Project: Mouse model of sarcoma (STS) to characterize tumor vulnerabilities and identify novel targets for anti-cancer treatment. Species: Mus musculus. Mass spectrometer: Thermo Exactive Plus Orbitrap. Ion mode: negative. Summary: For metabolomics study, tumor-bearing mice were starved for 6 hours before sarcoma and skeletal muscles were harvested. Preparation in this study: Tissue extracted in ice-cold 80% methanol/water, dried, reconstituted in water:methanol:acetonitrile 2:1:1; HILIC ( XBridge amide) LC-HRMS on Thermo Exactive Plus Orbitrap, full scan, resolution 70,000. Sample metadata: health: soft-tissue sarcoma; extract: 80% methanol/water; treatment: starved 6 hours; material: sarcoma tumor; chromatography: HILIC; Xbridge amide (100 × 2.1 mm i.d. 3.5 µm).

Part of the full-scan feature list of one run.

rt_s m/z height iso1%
227 117.929 1.3e4 -
227 281.114 1.3e4 -
227 235.109 1.2e4 -
227 306.049 1.1e4 -
227 244.094 1.0e4 -
227 107.987 1.0e4 -
227 155.046 7.7e3 -
227 215.067 7.5e3 -
227 748.575 7.2e3 -
228 96.960 5.2e4 -
228 131.046 2.2e4 -
228 872.570 1.8e4 58
228 219.068 1.0e4 -
228 262.087 9.8e3 -
228 318.168 9.1e3 -
228 175.061 7.0e3 -
229 217.119 1.3e5 8
229 788.550 1.2e5 -
229 241.012 5.5e4 -
229 205.052 4.8e4 -
229 151.061 4.6e4 -
229 235.063 4.2e4 -
229 135.024 2.6e4 -
229 338.110 1.9e4 -
229 148.061 1.7e4 -
229 83.025 1.7e4 -
229 135.050 1.7e4 -
229 207.015 1.7e4 -
229 790.524 1.5e4 48
229 204.034 1.4e4 -
229 311.169 1.0e4 -
229 204.056 1.0e4 -
229 298.107 1.0e4 -
229 216.099 8.5e3 -
229 99.926 7.7e3 -
229 136.991 7.6e3 -
229 127.051 7.3e3 -
231 284.089 2.9e5 14
231 91.040 6.4e4 -
231 152.047 3.3e4 -
231 132.996 1.5e4 -
231 90.510 1.2e4 -
231 93.176 9.1e3 -
231 117.001 8.8e3 -
231 173.093 6.4e3 -
232 136.028 8.7e4 -
232 816.542 3.7e4 60
232 188.061 3.5e4 -
232 850.566 2.8e4 59
232 876.581 1.9e4 -
232 191.073 1.6e4 -
232 96.067 1.4e4 -
232 171.588 9.9e3 -
232 141.092 8.5e3 -
232 870.555 8.4e3 -
232 136.985 7.9e3 -
232 234.067 7.6e3 -
232 141.067 7.5e3 -
232 72.017 6.9e3 -
232 138.971 6.5e3 -
233 189.058 1.5e5 8
233 789.554 5.7e4 -
233 840.544 2.3e4 -
233 153.992 1.6e4 -
233 771.521 1.3e4 -
233 777.581 1.2e4 -
233 235.076 1.1e4 -
233 151.040 1.1e4 -
233 90.621 8.3e3 -
233 125.900 7.8e3 -
233 171.136 7.4e3 -
235 816.572 5.6e4 -
235 96.970 2.4e4 -
235 95.952 2.2e4 -
235 187.109 1.9e4 -
235 763.563 1.7e4 57
235 389.310 1.5e4 -
235 844.574 1.5e4 49
235 121.014 1.1e4 -
235 100.041 8.5e3 -
235 78.967 7.8e3 -
235 275.040 7.2e3 -
236 167.021 1.2e5 7
236 196.029 7.5e4 -
236 96.977 1.5e4 -
236 877.585 1.1e4 -
236 152.083 8.9e3 -
236 740.521 8.6e3 -
236 135.013 8.4e3 -
236 163.025 6.0e3 -
237 136.028 1.1e5 -
237 157.013 3.7e4 -
237 238.050 2.4e4 -
237 195.087 1.8e4 -
237 217.034 1.3e4 -
237 154.947 9.8e3 -
237 247.045 8.3e3 -
237 89.035 6.8e3 -
238 111.020 2.5e5 -
238 92.025 2.1e5 -
238 113.055 9.2e4 -
238 112.040 1.1e4 -
238 267.099 8.3e3 -
238 110.044 7.0e3 -
238 837.604 6.6e3 -
240 770.518 2.4e4 -
240 136.892 6.4e3 -
240 155.071 6.0e3 -
241 135.038 1.6e4 -
241 135.082 8.9e3 -
242 136.028 9.7e4 8
242 93.029 1.1e4 -
242 467.328 8.5e3 -
242 688.545 8.3e3 -
242 870.591 8.1e3 -
242 127.015 7.6e3 -
244 279.039 1.4e5 10
244 76.970 1.0e5 -
244 135.026 4.8e4 -
244 202.072 3.8e4 -
244 112.047 3.4e4 -
244 738.511 2.4e4 38
244 842.556 2.1e4 -
244 826.564 2.0e4 -
244 306.058 1.8e4 -
244 843.592 1.8e4 -
244 90.510 1.6e4 -
244 218.067 1.5e4 -
244 379.101 1.4e4 -
244 93.400 1.3e4 -
244 96.179 1.2e4 -
244 122.025 1.2e4 -
244 93.035 1.2e4 -
244 687.542 1.1e4 -
244 84.623 9.7e3 -
244 127.004 8.4e3 -
244 776.548 8.1e3 -
244 135.015 7.5e3 -
244 182.046 7.0e3 -
244 141.924 6.8e3 -
245 119.017 2.5e5 -
245 303.084 9.2e4 14
245 110.025 7.8e4 7
245 333.094 7.0e4 12
245 152.035 3.2e4 -
245 106.041 2.9e4 -
245 787.601 2.4e4 57
245 95.980 2.3e4 -
245 123.056 1.7e4 -
245 120.017 1.5e4 -
245 184.134 8.9e3 -
246 155.002 8.9e4 -
246 131.035 8.5e4 7
246 200.056 6.9e4 12
246 244.060 2.6e4 -
246 140.035 2.2e4 -
246 135.945 1.2e4 -
246 361.089 9.7e3 -
246 358.297 9.0e3 -
246 289.068 8.6e3 -
246 766.540 6.6e3 -
248 135.066 2.2e4 -
248 177.040 1.9e4 -
248 112.046 1.7e4 -
248 90.031 6.6e3 -
248 124.040 6.2e3 -
248 237.088 6.1e3 -
249 115.021 1.7e4 -
249 109.004 1.5e4 -
249 843.559 1.5e4 -
249 325.066 8.8e3 -
249 134.973 6.5e3 -
250 113.049 7.2e4 7
250 243.057 4.2e4 -
250 256.094 2.1e4 -
250 267.109 1.3e4 -
250 112.040 1.1e4 -
250 827.568 9.3e3 -
250 313.079 7.8e3 -
250 112.060 7.0e3 -
250 169.062 6.8e3 -
250 93.512 6.3e3 -
252 109.041 1.0e5 -
252 94.030 8.4e3 -
252 165.056 7.4e3 -
252 247.005 6.5e3 -
253 76.970 9.1e4 -
253 867.559 3.7e4 -
253 852.580 1.6e4 -
253 162.042 1.6e4 -
253 894.590 1.3e4 -
253 120.020 1.1e4 -
253 90.510 6.8e3 -
254 326.111 1.3e5 13
254 157.036 9.1e4 -
254 266.090 7.5e4 -
254 866.556 4.1e4 -
254 187.134 3.3e4 15
254 110.036 2.2e4 -
254 96.179 1.9e4 -
